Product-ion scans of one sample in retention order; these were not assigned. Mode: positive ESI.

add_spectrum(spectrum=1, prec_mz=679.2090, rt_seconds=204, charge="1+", peak_list=[(56.966, 5), (189.044, 9), (207.033, 5), (251.023, 8), (267.017, 8), (269.033, 24), (281.034, 5), (283.049, 6), (333.102, 6), (351.110, 10), (359.087, 100), (377.090, 58), (395.103, 6), (679.206, 83)])

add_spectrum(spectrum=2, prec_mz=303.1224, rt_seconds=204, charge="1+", peak_list=[(91.055, 6), (103.055, 6), (159.044, 24), (177.055, 23), (195.065, 8), (207.065, 100), (275.128, 13), (285.112, 4), (303.123, 7)])

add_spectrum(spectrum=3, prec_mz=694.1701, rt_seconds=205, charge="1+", peak_list=[(55.935, 2), (251.001, 3), (263.001, 4), (264.980, 13), (269.012, 4), (278.996, 3), (280.004, 5), (281.012, 3), (282.990, 22), (285.114, 2), (293.982, 11), (297.006, 2), (298.014, 3), (299.022, 3), (329.047, 2), (330.055, 10), (333.042, 3), (347.061, 1), (349.073, 3), (363.053, 2), (375.053, 12), (392.057, 4), (393.064, 10), (455.044, 4), (469.058, 4), (536.112, 2), (537.120, 2), (694.171, 100)])

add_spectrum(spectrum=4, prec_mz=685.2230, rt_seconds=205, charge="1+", peak_list=[(229.047, 35), (239.029, 4), (343.116, 50), (365.098, 100), (685.224, 53)])

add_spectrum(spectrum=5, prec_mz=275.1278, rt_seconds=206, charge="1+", peak_list=[(91.055, 6), (103.055, 5), (159.044, 20), (177.055, 20), (207.066, 100), (275.128, 17)])

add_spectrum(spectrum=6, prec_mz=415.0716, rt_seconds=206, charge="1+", peak_list=[(55.935, 5), (240.008, 5), (251.001, 5), (264.980, 26), (268.004, 3), (269.012, 5), (280.004, 14), (282.990, 36), (293.982, 29), (298.014, 9), (318.020, 3), (330.055, 18), (332.034, 6), (344.037, 6), (346.050, 4), (350.047, 4), (374.047, 5), (392.056, 100), (406.071, 4), (415.072, 14)])

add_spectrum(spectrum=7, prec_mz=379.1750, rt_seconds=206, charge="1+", peak_list=[(91.055, 5), (95.086, 4), (159.044, 27), (177.055, 37), (203.107, 8), (207.065, 100), (247.097, 96), (287.128, 8), (305.139, 65), (315.159, 35), (317.175, 5), (343.154, 19), (361.165, 41), (379.175, 3)])

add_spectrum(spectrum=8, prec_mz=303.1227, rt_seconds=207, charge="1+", peak_list=[(91.055, 5), (103.055, 4), (159.044, 19), (177.055, 20), (195.065, 7), (207.065, 100), (275.128, 14), (285.112, 4), (303.123, 6)])

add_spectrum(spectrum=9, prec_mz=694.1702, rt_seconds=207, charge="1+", peak_list=[(250.999, 4), (261.993, 2), (263.001, 3), (264.979, 11), (266.996, 1), (278.996, 3), (280.004, 4), (281.012, 3), (282.990, 19), (285.113, 1), (293.982, 8), (297.008, 3), (298.016, 3), (299.024, 2), (319.027, 1), (329.049, 2), (330.056, 7), (350.046, 3), (363.054, 1), (373.037, 2), (375.054, 9), (392.058, 4), (393.063, 7), (455.043, 3), (469.060, 2), (536.116, 1), (580.102, 2), (694.172, 100)])

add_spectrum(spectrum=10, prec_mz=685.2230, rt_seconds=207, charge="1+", peak_list=[(229.047, 34), (343.116, 45), (365.098, 100), (685.224, 46)])

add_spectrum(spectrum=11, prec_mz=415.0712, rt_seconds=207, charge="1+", peak_list=[(55.935, 5), (240.009, 4), (246.971, 3), (251.000, 5), (261.993, 4), (264.980, 28), (268.003, 3), (269.011, 5), (278.996, 4), (280.003, 20), (282.990, 44), (293.982, 38), (298.014, 12), (318.018, 6), (330.055, 19), (332.035, 9), (344.035, 4), (346.051, 3), (350.047, 6), (374.045, 4), (392.056, 100), (406.071, 5), (415.073, 16)])

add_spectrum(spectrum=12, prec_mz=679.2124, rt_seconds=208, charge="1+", peak_list=[(56.966, 3), (189.044, 8), (251.023, 6), (266.011, 6), (267.018, 7), (269.034, 17), (281.035, 7), (283.050, 4), (287.045, 6), (295.050, 3), (333.103, 6), (351.112, 12), (359.089, 94), (377.091, 65), (679.207, 100)])

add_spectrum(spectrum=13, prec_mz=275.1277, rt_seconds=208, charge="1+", peak_list=[(91.055, 7), (103.055, 6), (159.044, 19), (177.055, 20), (207.065, 100), (275.128, 16)])

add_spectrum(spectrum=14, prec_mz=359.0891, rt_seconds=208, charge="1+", peak_list=[(125.012, 2), (185.154, 2), (207.064, 3), (269.033, 3), (281.040, 2), (359.089, 100)])

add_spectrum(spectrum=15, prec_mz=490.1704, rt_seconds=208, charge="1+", peak_list=[(149.024, 51), (193.050, 20), (341.068, 4), (385.092, 11), (429.118, 21), (473.145, 100)])

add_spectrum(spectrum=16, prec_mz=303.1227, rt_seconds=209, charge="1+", peak_list=[(91.055, 4), (103.055, 4), (159.044, 19), (177.055, 19), (195.065, 7), (207.065, 100), (275.128, 14), (285.112, 5), (303.123, 7)])

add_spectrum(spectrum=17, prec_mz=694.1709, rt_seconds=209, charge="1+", peak_list=[(55.935, 2), (251.001, 5), (263.001, 4), (264.980, 20), (269.011, 2), (278.997, 4), (280.002, 8), (281.014, 2), (282.990, 27), (285.114, 4), (293.983, 10), (297.007, 4), (298.018, 2), (299.023, 5), (330.055, 11), (332.035, 2), (333.043, 2), (347.058, 2), (350.047, 2), (363.054, 2), (375.053, 12), (392.058, 6), (393.063, 9), (455.044, 5), (469.056, 4), (536.117, 2), (580.102, 2), (694.172, 100)])

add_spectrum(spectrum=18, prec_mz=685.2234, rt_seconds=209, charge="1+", peak_list=[(229.047, 31), (343.116, 47), (365.098, 100), (685.224, 48)])

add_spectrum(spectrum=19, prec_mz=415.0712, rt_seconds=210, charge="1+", peak_list=[(55.935, 3), (240.009, 6), (251.000, 8), (261.994, 4), (264.979, 27), (265.988, 3), (268.003, 5), (269.010, 7), (278.996, 3), (280.003, 15), (282.990, 42), (293.982, 36), (298.014, 9), (318.019, 4), (330.055, 17), (332.036, 7), (344.032, 6), (346.050, 4), (350.046, 5), (374.048, 4), (392.056, 100), (406.074, 5), (415.072, 17)])

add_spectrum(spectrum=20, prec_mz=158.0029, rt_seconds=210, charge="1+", peak_list=[(78.998, 14), (97.008, 50), (102.092, 4), (106.992, 28), (125.003, 100), (139.018, 4)])

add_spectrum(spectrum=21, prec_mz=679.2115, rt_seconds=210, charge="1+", peak_list=[(189.044, 4), (267.018, 11), (269.033, 24), (281.034, 4), (285.029, 3), (333.100, 4), (351.113, 11), (359.088, 100), (366.993, 3), (377.092, 59), (679.208, 94)])

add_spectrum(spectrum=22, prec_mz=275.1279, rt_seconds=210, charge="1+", peak_list=[(91.055, 7), (103.055, 5), (159.044, 20), (177.055, 20), (207.066, 100), (275.128, 16)])

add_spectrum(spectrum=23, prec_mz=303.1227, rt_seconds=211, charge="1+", peak_list=[(91.055, 5), (103.055, 4), (159.044, 19), (177.055, 19), (195.065, 7), (207.065, 100), (275.128, 14), (285.112, 4), (303.123, 6)])

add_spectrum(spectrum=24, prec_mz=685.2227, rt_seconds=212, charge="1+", peak_list=[(229.047, 39), (239.030, 4), (343.116, 47), (365.098, 100), (685.225, 50)])

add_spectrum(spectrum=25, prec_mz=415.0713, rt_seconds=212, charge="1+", peak_list=[(55.935, 3), (240.009, 4), (251.000, 5), (264.979, 29), (280.003, 18), (282.990, 44), (293.982, 34), (298.014, 7), (318.019, 6), (330.056, 21), (332.034, 7), (344.035, 6), (350.046, 6), (392.056, 100), (406.073, 6), (415.071, 14)])

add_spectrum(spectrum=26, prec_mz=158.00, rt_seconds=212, peak_list=[(78.998, 16), (97.008, 53), (102.092, 3), (106.992, 30), (125.003, 100), (139.018, 4), (158.003, 3)])

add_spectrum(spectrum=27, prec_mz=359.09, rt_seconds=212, peak_list=[(71.929, 3), (72.082, 12), (84.900, 3), (105.904, 3), (170.192, 3), (177.055, 4), (196.213, 3), (207.066, 4), (269.034, 5), (316.144, 5), (338.660, 20), (359.089, 100)])

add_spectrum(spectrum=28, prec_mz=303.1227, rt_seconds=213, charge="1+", peak_list=[(91.055, 5), (103.055, 5), (159.044, 22), (177.055, 21), (195.065, 7), (207.065, 100), (275.128, 16), (285.112, 4), (303.123, 6)])

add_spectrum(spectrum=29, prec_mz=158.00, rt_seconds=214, peak_list=[(78.998, 16), (97.008, 53), (102.092, 4), (106.992, 29), (125.003, 100), (139.018, 4), (148.019, 3)])

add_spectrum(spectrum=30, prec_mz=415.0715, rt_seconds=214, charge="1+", peak_list=[(55.935, 4), (240.008, 4), (251.001, 3), (261.993, 4), (264.979, 24), (265.987, 4), (278.995, 4), (280.003, 14), (282.991, 24), (293.982, 34), (298.014, 8), (330.055, 20), (332.034, 8), (344.034, 4), (350.047, 3), (374.046, 4), (392.055, 100), (406.070, 7), (415.074, 15)])

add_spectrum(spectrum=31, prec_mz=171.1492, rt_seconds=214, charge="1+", peak_list=[(55.055, 12), (69.071, 6), (72.045, 53), (83.086, 16), (84.045, 3), (88.953, 4), (89.072, 62), (97.008, 6), (126.956, 4), (144.966, 3), (148.018, 7), (171.149, 100)])

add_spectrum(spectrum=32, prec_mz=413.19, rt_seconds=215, peak_list=[(56.962, 1), (58.891, 1), (59.972, 1), (68.937, 1), (101.970, 1), (135.959, 1), (207.067, 1), (209.759, 1), (229.048, 19), (280.994, 1), (390.061, 2), (395.184, 1), (413.194, 100)])

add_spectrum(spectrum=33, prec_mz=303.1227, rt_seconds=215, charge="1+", peak_list=[(91.055, 5), (103.055, 5), (159.044, 21), (177.055, 24), (195.065, 7), (207.065, 100), (275.128, 14), (285.112, 4), (303.123, 6)])

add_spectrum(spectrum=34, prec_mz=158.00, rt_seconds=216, peak_list=[(78.998, 16), (97.008, 49), (102.092, 3), (106.992, 29), (125.003, 100), (139.018, 4), (148.019, 3)])

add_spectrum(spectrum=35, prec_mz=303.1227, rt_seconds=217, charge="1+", peak_list=[(91.055, 5), (103.055, 4), (159.044, 21), (177.055, 23), (195.065, 8), (207.065, 100), (275.128, 15), (285.113, 5), (303.123, 6)])

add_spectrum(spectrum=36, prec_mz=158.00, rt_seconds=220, peak_list=[(78.998, 15), (97.008, 47), (106.992, 27), (125.003, 100), (139.018, 4)])

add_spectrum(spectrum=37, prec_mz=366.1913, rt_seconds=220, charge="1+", peak_list=[(55.935, 14), (72.938, 11), (90.948, 10), (207.065, 22), (245.047, 10), (247.026, 6), (252.085, 6), (321.133, 31), (348.138, 100), (366.192, 24)])

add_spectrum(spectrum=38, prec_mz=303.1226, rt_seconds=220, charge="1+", peak_list=[(91.055, 5), (103.055, 5), (159.044, 20), (177.055, 22), (195.066, 6), (207.065, 100), (275.128, 15), (285.112, 4), (303.123, 6)])

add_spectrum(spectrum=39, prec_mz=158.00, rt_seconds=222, peak_list=[(78.998, 15), (97.008, 48), (106.992, 28), (125.003, 100), (139.018, 5), (148.019, 4)])

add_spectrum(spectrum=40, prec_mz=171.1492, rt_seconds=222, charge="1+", peak_list=[(53.940, 2), (55.055, 11), (69.071, 4), (72.045, 57), (83.086, 15), (89.072, 56), (97.008, 6), (126.956, 4), (130.008, 3), (144.966, 3), (148.019, 7), (171.149, 100)])

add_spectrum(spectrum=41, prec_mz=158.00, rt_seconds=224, peak_list=[(78.998, 14), (97.008, 48), (106.992, 28), (125.003, 100), (139.018, 4)])

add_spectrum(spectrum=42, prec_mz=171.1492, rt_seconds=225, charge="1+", peak_list=[(53.940, 3), (55.055, 10), (65.894, 6), (69.071, 4), (72.045, 56), (83.086, 14), (84.045, 5), (89.072, 61), (97.008, 8), (120.024, 3), (126.956, 3), (130.008, 4), (144.966, 3), (148.018, 8), (171.149, 100)])

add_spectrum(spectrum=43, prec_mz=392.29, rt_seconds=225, peak_list=[(57.071, 13), (71.086, 19), (72.090, 4), (149.024, 100), (150.027, 49), (167.034, 17), (168.038, 8), (280.165, 4)])

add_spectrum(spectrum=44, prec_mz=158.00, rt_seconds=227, peak_list=[(78.998, 14), (97.008, 49), (102.092, 3), (106.992, 27), (125.003, 100), (139.018, 5), (148.019, 4)])

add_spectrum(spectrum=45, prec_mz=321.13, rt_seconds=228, peak_list=[(91.055, 4), (159.044, 25), (177.055, 28), (195.066, 6), (207.065, 100), (275.128, 18), (285.112, 4), (303.122, 7), (321.133, 71)])

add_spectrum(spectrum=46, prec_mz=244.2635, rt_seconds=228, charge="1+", peak_list=[(57.071, 12), (62.061, 13), (71.086, 9), (85.102, 5), (175.936, 1), (198.222, 13), (244.264, 100)])

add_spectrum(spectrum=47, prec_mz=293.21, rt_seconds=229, peak_list=[(55.055, 19), (57.071, 12), (67.055, 21), (69.071, 40), (79.055, 32), (81.071, 19), (83.086, 18), (91.055, 21), (93.070, 28), (95.050, 28), (95.086, 19), (105.070, 14), (107.050, 84), (107.086, 12), (111.081, 11), (117.070, 10), (119.086, 11), (121.102, 21), (131.086, 13), (145.102, 10), (147.117, 12), (159.117, 10), (163.112, 79), (175.097, 17), (229.195, 34), (257.190, 19), (275.201, 100), (293.212, 45)])

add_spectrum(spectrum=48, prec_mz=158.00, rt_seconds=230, peak_list=[(78.998, 15), (97.008, 50), (102.092, 3), (106.992, 26), (125.003, 100), (139.018, 4), (148.018, 3)])

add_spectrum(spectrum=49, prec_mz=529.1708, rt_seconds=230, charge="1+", peak_list=[(81.071, 5), (91.055, 5), (103.055, 4), (149.059, 3), (159.044, 23), (177.055, 34), (195.065, 26), (207.065, 100), (209.045, 4), (275.128, 13), (285.112, 10), (303.123, 32), (321.133, 75), (511.161, 9)])

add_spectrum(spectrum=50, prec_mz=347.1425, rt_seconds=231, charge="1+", peak_list=[(69.071, 18), (71.037, 7), (94.042, 3), (107.050, 6), (132.044, 12), (134.061, 5), (146.060, 4), (153.037, 54), (173.038, 4), (175.087, 4), (203.082, 43), (231.077, 100), (232.085, 4), (279.080, 40), (347.144, 17)])

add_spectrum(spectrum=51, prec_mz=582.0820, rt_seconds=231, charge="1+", peak_list=[(55.935, 1), (135.951, 1), (177.055, 1), (240.009, 2), (251.000, 2), (261.992, 2), (263.002, 2), (264.979, 17), (265.987, 1), (269.011, 2), (280.004, 7), (282.990, 22), (284.103, 2), (287.004, 1), (293.982, 16), (298.014, 7), (298.986, 4), (318.020, 3), (330.054, 10), (332.035, 2), (344.035, 1), (350.045, 1), (356.037, 1), (392.056, 2), (456.014, 2), (469.023, 17), (509.048, 1), (582.083, 100)])

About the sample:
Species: Penicillium brevicompactum
Instrument: Q Exactive Plus
Preparation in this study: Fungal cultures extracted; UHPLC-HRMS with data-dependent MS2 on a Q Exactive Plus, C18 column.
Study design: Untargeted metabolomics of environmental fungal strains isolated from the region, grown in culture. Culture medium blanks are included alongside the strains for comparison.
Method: UHPLC-HRMS ddMS2 C18 Q Exactive Plus
Title: environmental fungi dataset 01
